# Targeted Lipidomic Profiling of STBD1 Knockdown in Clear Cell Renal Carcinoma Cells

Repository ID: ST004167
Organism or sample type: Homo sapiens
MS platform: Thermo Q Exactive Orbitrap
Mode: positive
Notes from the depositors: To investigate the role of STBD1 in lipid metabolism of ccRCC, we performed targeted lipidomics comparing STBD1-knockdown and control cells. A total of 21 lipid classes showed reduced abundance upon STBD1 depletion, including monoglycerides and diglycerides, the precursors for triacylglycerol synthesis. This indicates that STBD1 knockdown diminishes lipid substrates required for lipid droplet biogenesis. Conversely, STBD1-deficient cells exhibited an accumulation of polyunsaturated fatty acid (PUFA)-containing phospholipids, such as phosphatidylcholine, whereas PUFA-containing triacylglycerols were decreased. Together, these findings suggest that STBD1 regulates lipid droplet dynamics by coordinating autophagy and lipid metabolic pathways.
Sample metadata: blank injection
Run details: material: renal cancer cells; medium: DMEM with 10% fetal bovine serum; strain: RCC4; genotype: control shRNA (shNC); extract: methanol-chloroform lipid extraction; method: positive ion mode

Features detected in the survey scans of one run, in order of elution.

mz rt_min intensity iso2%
1045.9932 17.29 1.9e5 -
976.9226 17.29 1.7e5 -
1030.9735 17.29 1.6e5 -
661.6132 17.29 1.4e5 -
968.9014 17.29 1.2e5 24
1002.9401 17.29 1.1e5 -
633.5817 17.29 9.2e4 -
1071.0055 17.29 9.0e4 -
1017.8832 17.29 6.2e4 -
973.8558 17.29 4.0e4 -
336.3260 17.29 3.5e4 -
624.6293 17.29 3.3e4 -
271.1903 17.29 3.3e4 -
752.5659 17.29 2.6e4 -
536.1659 17.29 2.5e4 -
371.2429 17.29 2.4e4 -
417.2179 17.29 2.2e4 -
258.2428 17.29 2.1e4 -
243.1954 17.29 1.9e4 -
878.8542 17.32 3.2e5 -
607.5666 17.32 2.7e5 -
992.9565 17.32 2.6e5 -
978.9414 17.32 2.0e5 -
950.9072 17.32 1.7e5 -
852.8382 17.32 1.7e5 -
834.8276 17.32 1.6e5 -
605.5870 17.32 1.6e5 -
579.5712 17.32 1.5e5 -
857.7940 17.32 9.3e4 -
904.8709 17.32 6.7e4 -
523.6011 17.32 5.3e4 -
576.4184 17.32 5.1e4 -
566.6235 17.32 4.2e4 -
712.7082 17.32 4.0e4 -
988.0464 17.32 3.8e4 -
536.5771 17.32 3.2e4 -
275.2775 17.32 3.0e4 -
356.2793 17.32 2.4e4 -
211.1692 17.32 2.3e4 -
666.5073 17.32 2.1e4 -
225.2212 17.32 2.0e4 -
321.3153 17.32 1.9e4 -
283.2825 17.32 1.9e4 -
266.2479 17.32 1.9e4 -
1038.9420 17.35 5.6e4 -
714.7234 17.35 3.6e4 -
355.2480 17.35 2.0e4 -
213.1849 17.35 1.9e4 -
1000.9276 17.38 1.9e5 -
979.8675 17.38 1.1e5 -
1064.9584 17.38 8.4e4 -
948.8959 17.40 4.5e5 -
918.8858 17.40 3.1e5 -
922.8798 17.40 1.9e5 -
369.3518 17.40 1.8e5 -
580.6399 17.40 1.5e5 -
563.5405 17.40 9.0e4 -
489.9452 17.40 1.9e4 -
537.5245 17.43 1.6e5 -
944.9021 17.43 6.2e4 -
596.5976 17.43 4.1e4 -
731.7139 17.43 2.6e4 -
281.1747 17.43 1.8e4 -
579.5353 17.45 3.1e5 -
845.9168 17.45 2.9e5 22
1019.8986 17.45 2.0e5 -
1040.9568 17.45 8.2e4 -
372.3473 17.45 3.7e4 -
330.3366 17.45 3.2e4 -
502.3741 17.45 2.6e4 -
380.3372 17.45 2.4e4 -
241.1433 17.45 2.2e4 -
546.4008 17.45 2.0e4 -
571.5513 17.45 1.8e4 -
1047.0050 17.48 2.4e5 -
1073.0211 17.48 1.5e5 -
1032.9890 17.48 1.4e5 19
689.6442 17.48 1.3e5 -
1004.9548 17.48 1.3e5 -
1059.0057 17.48 1.2e5 -
577.5196 17.48 1.0e5 -
1030.9727 17.48 8.9e4 -
228.1958 17.48 4.7e4 -
907.8884 17.48 3.8e4 -
385.3499 17.48 3.6e4 -
267.2317 17.48 3.3e4 -
327.2015 17.48 2.3e4 -
254.2478 17.48 2.2e4 -
297.2061 17.48 2.1e4 -
225.1484 17.48 2.0e4 -
330.2639 17.48 2.0e4 -
447.3474 17.48 1.9e4 -
233.1535 17.48 1.8e4 -
235.1692 17.48 1.8e4 -
352.3210 17.48 1.8e4 -
231.1227 17.48 1.8e4 -
862.8591 17.51 2.2e5 -
663.6291 17.51 1.6e5 -
1020.9880 17.51 1.5e5 -
635.5981 17.51 4.0e4 -
298.2741 17.51 2.7e4 -
388.2543 17.51 2.4e4 -
248.1644 17.51 1.8e4 -
620.6135 17.53 1.9e5 -
1028.9581 17.53 7.7e4 -
1092.9892 17.53 3.2e4 -
976.9274 17.56 4.0e5 28
1002.9432 17.56 3.0e5 -
1066.9735 17.56 3.3e4 -
686.1999 17.56 2.3e4 -
950.9119 17.59 2.4e5 -
946.9173 17.59 2.4e5 -
594.6556 17.59 1.2e5 -
537.5244 17.59 1.1e5 -
630.6429 17.59 6.7e4 -
288.2533 17.59 2.3e4 -
746.5641 17.59 1.9e4 -
369.3517 17.62 3.2e5 -
621.6184 17.62 2.9e5 -
1042.9742 17.62 2.4e5 -
608.6710 17.62 1.9e5 -
565.5559 17.62 1.7e5 -
593.5871 17.62 9.4e4 -
1068.9874 17.62 3.7e4 -
699.4947 17.62 2.0e4 -
328.3210 17.62 1.9e4 -
1021.9142 17.64 2.1e5 -
302.3054 17.64 5.2e4 -
1087.0360 17.64 3.6e4 -
343.2480 17.64 2.1e4 -
995.8984 17.67 3.8e5 -
1049.0206 17.67 1.4e5 -
1075.0359 17.67 1.4e5 -
691.6601 17.67 1.1e5 -
1061.0207 17.67 7.4e4 -
221.1535 17.67 2.2e4 -
890.8907 17.70 2.3e5 -
1004.9584 17.72 1.5e5 35
1030.9739 17.72 6.2e4 -
948.9316 17.75 3.8e5 -
978.9430 17.75 1.4e5 -
578.6300 17.75 6.4e4 -
1156.2519 17.75 3.7e4 -
537.5244 17.78 8.6e4 -
627.6498 17.78 1.9e4 -
712.2021 17.78 1.8e4 -
1044.9901 17.81 2.8e5 -
622.6866 17.81 1.2e5 -
636.7022 17.92 8.3e4 -
592.6455 17.92 2.6e4 -
650.7181 17.94 1.6e5 -
1073.0215 17.94 1.0e5 -
565.5554 17.94 7.4e4 -
1047.0056 17.97 1.8e5 -
1020.9898 18.00 1.4e5 -
599.6353 18.00 8.1e4 -
1198.2625 18.03 3.7e4 -
664.7331 18.06 8.6e4 20
678.7496 18.14 1.5e5 -
692.7651 18.14 1.2e5 -
706.7807 18.25 3.9e4 -
720.7962 18.33 1.0e5 -
734.8120 18.33 6.9e4 -
590.4270 18.33 1.9e4 -
599.6322 18.41 2.7e4 -
748.8279 18.41 2.3e4 -
776.8585 18.47 2.8e4 -
762.8433 18.50 4.3e4 -
311.1264 18.50 2.3e4 -
225.2091 18.55 2.8e4 -
430.6970 18.63 2.0e4 -
397.7602 18.63 1.8e4 -
256.8206 18.72 7.4e4 -
254.8236 18.74 5.7e4 -
392.2879 18.74 3.8e4 -
577.4220 18.74 2.0e4 -
283.8397 18.77 3.6e4 -
314.7793 18.80 2.1e4 -
457.7159 18.83 2.2e4 -
299.2581 19.05 5.7e4 -
399.7571 19.05 2.5e4 -
469.4050 19.05 2.2e4 -
207.1380 19.05 1.8e4 -
455.3882 19.07 1.8e4 -
258.8178 19.10 3.6e4 -
241.2219 19.10 3.2e4 -
497.4241 19.18 2.6e4 -
557.4458 19.18 2.6e4 -
327.2894 19.18 2.5e4 -
341.7984 19.18 2.0e4 -
223.8840 19.21 1.9e4 -
374.7351 19.26 2.0e4 -
459.7130 19.29 1.9e4 -
736.5434 19.32 2.0e4 -
210.0796 19.37 1.9e4 -
428.3850 19.40 4.1e4 -
382.7669 19.40 2.0e4 -
1436.5275 19.43 3.5e4 -
718.7678 19.46 5.9e4 -
227.1641 19.54 1.9e4 -
354.2702 19.57 2.0e4 -
432.6941 19.57 1.9e4 -
257.2667 19.62 1.9e4 -
382.3012 19.87 2.9e4 -
242.2477 19.92 1.9e4 -
281.8427 19.98 3.9e4 -
264.8525 19.98 2.6e4 -
474.2857 19.98 2.2e4 -
372.7381 20.00 2.8e4 -
217.1068 20.03 2.4e4 -
580.5386 20.03 1.8e4 -
442.4007 20.06 4.4e4 -
585.4772 20.06 2.3e4 -
658.5103 20.09 5.4e4 -
310.2359 20.14 2.4e4 -
229.1085 20.17 3.0e4 -
445.1203 20.19 3.1e4 -
332.8399 20.19 1.9e4 -
392.7956 20.22 2.5e4 -
342.1916 20.22 2.1e4 -
400.8275 20.25 3.1e4 -
688.5211 20.25 2.3e4 -
659.5138 20.25 2.2e4 -
381.2977 20.28 1.2e5 -
206.8940 20.28 5.1e4 -
352.9101 20.28 2.0e4 -
371.1013 20.28 1.8e4 -
443.4211 20.28 1.8e4 -
570.4581 20.30 1.3e5 -
239.2248 20.30 9.8e4 -
353.2665 20.30 8.5e4 -
208.8909 20.30 3.6e4 -
339.0965 20.30 3.3e4 -
402.8245 20.30 2.9e4 -
390.7986 20.30 1.9e4 -
228.1050 20.33 2.2e5 -
628.4995 20.33 4.3e4 -
324.0770 20.33 3.3e4 -
411.1819 20.33 3.1e4 -
250.9877 20.36 2.5e5 -
272.9697 20.36 1.8e5 -
309.0409 20.36 4.7e4 -
310.9254 20.36 2.3e4 -
263.2005 20.36 1.8e4 -
425.1975 20.38 2.6e5 -
265.0035 20.38 4.7e4 -
410.1616 20.38 4.4e4 -
262.0503 20.38 2.8e4 -
209.1172 20.38 1.9e4 -
338.0926 20.41 4.1e5 -
473.2651 20.41 2.0e5 -
455.2084 20.41 5.7e4 -
469.2241 20.41 5.3e4 -
345.8977 20.41 3.9e4 -
467.2450 20.41 3.9e4 -
685.4362 20.41 3.9e4 -
335.9782 20.41 3.2e4 -
232.8966 20.41 1.9e4 -
274.8812 20.41 1.8e4 -
718.7387 20.41 1.8e4 -
335.8688 20.41 1.8e4 -
437.1938 20.44 9.4e4 -
459.2492 20.44 4.6e4 -
277.9101 20.44 4.1e4 -
304.2999 20.44 4.0e4 -
513.4195 20.44 3.2e4 -
342.8688 20.44 3.2e4 -
350.2668 20.44 2.5e4 -
216.9227 20.46 2.2e5 -
218.9197 20.46 7.0e4 -
410.8564 20.46 6.5e4 -
243.9417 20.46 4.5e4 -
412.8534 20.46 4.1e4 -
478.8438 20.46 3.0e4 -
344.8658 20.46 2.7e4 -
305.1571 20.46 2.3e4 -
420.8851 20.49 1.9e5 -
352.8976 20.49 1.4e5 -
365.1056 20.49 7.7e4 -
295.9565 20.49 7.6e4 -
682.8066 20.49 5.8e4 -
413.2664 20.49 4.9e4 -
354.8945 20.49 4.3e4 -
614.8189 20.49 4.2e4 -
546.8310 20.49 4.0e4 -
256.2998 20.49 3.9e4 -
490.8697 20.49 3.1e4 -
310.0087 20.49 3.0e4 -
379.9167 20.49 2.4e4 -
548.8284 20.49 2.3e4 -
284.9100 20.49 2.2e4 -
437.8755 20.49 2.1e4 -
494.0252 20.52 4.2e5 -
679.7190 20.52 3.1e5 -
402.3949 20.52 3.0e5 -
965.8020 20.52 2.8e5 -
987.0434 20.52 2.1e5 -
836.8300 20.52 1.9e5 -
732.7453 20.52 1.9e5 -
819.7777 20.52 1.7e5 -
877.8560 20.52 1.6e5 -
529.5437 20.52 1.4e5 -
1059.0834 20.52 1.2e5 -
787.7876 20.52 1.2e5 -
556.8603 20.52 1.1e5 -
692.8347 20.52 1.1e5 -
488.8726 20.52 9.8e4 -
772.7380 20.52 9.4e4 -
624.8479 20.52 9.4e4 -
764.8048 20.52 9.1e4 -
964.7864 20.52 7.7e4 -
242.1204 20.52 7.5e4 -
750.7920 20.52 6.7e4 -
422.8823 20.52 6.5e4 -
261.1309 20.52 4.9e4 -
693.6980 20.52 4.7e4 -
626.8451 20.52 4.2e4 -
447.9045 20.52 4.0e4 -
762.8213 20.52 3.7e4 -
465.4531 20.52 3.4e4 -
413.8849 20.52 3.3e4 -
514.8758 20.52 3.3e4 -
558.8574 20.52 3.2e4 -
221.1899 20.52 2.9e4 -
787.8411 20.52 2.9e4 -
257.1380 20.52 2.8e4 -
515.8923 20.52 2.7e4 -
617.8481 20.52 2.6e4 -
258.0976 20.52 2.5e4 -
583.8796 20.52 2.3e4 -
237.1484 20.52 2.1e4 -
750.7562 20.54 4.5e5 -
564.4707 20.54 4.1e5 -
498.9015 20.54 3.6e5 -
402.4131 20.54 3.2e5 -
559.5031 20.54 2.9e5 -
833.8293 20.54 2.2e5 -
803.8193 20.54 2.2e5 -
766.7509 20.54 1.6e5 -
551.5019 20.54 1.6e5 -
758.7596 20.54 1.4e5 -
294.9390 20.54 1.3e5 -
760.8225 20.54 1.1e5 -
968.7994 20.54 9.1e4 -
571.4613 20.54 8.1e4 -
242.9254 20.54 6.2e4 -
446.8882 20.54 5.7e4 -
1100.7613 20.54 5.7e4 -
1032.7729 20.54 5.6e4 -
378.9003 20.54 5.1e4 -
694.8323 20.54 4.6e4 -
718.8390 20.54 4.5e4 -
245.1383 20.54 4.0e4 -
832.8208 20.54 3.9e4 -
399.3085 20.54 3.2e4 -
1034.7744 20.54 3.1e4 -
719.8550 20.54 3.1e4 -
1236.7347 20.54 3.0e4 -
922.8013 20.54 3.0e4 -
300.2534 20.54 2.6e4 -
650.8508 20.54 2.5e4 -
383.2793 20.54 2.2e4 -
845.7976 20.54 2.2e4 -
566.8891 20.57 3.6e5 -
702.8639 20.57 3.3e5 -
634.8764 20.57 3.1e5 -
838.8389 20.57 2.8e5 -
770.8512 20.57 2.7e5 -
974.8148 20.57 1.6e5 -
1042.8016 20.57 1.3e5 -
424.8971 20.57 8.1e4 -
828.8120 20.57 7.0e4 -
896.7980 20.57 6.2e4 -
1246.7656 20.57 5.5e4 -
232.1156 20.57 4.4e4 -
1314.7540 20.57 4.1e4 -
406.2544 20.57 4.0e4 -
651.8666 20.57 2.4e4 -
855.8292 20.57 2.2e4 -
443.3351 20.57 2.1e4 -
422.3033 20.57 2.0e4 -
906.8269 20.60 2.1e5 -
1110.7898 20.60 9.5e4 -
1178.7791 20.60 6.9e4 -
628.8596 20.60 4.0e4 -
560.8724 20.60 3.9e4 -
1168.7485 20.60 3.6e4 -
872.8353 20.60 3.5e4 -
940.8227 20.60 2.7e4 -
438.1973 20.60 2.6e4 -
582.8630 20.60 2.1e4 -
1048.7573 20.62 4.3e4 -
540.8901 20.62 2.3e4 -
1320.7120 20.62 2.0e4 -
1174.7035 20.62 1.8e4 -
300.8955 20.65 1.4e5 -
504.8581 20.65 1.2e5 -
436.8707 20.65 1.1e5 -
572.8462 20.65 1.1e5 -
640.8335 20.65 1.1e5 -
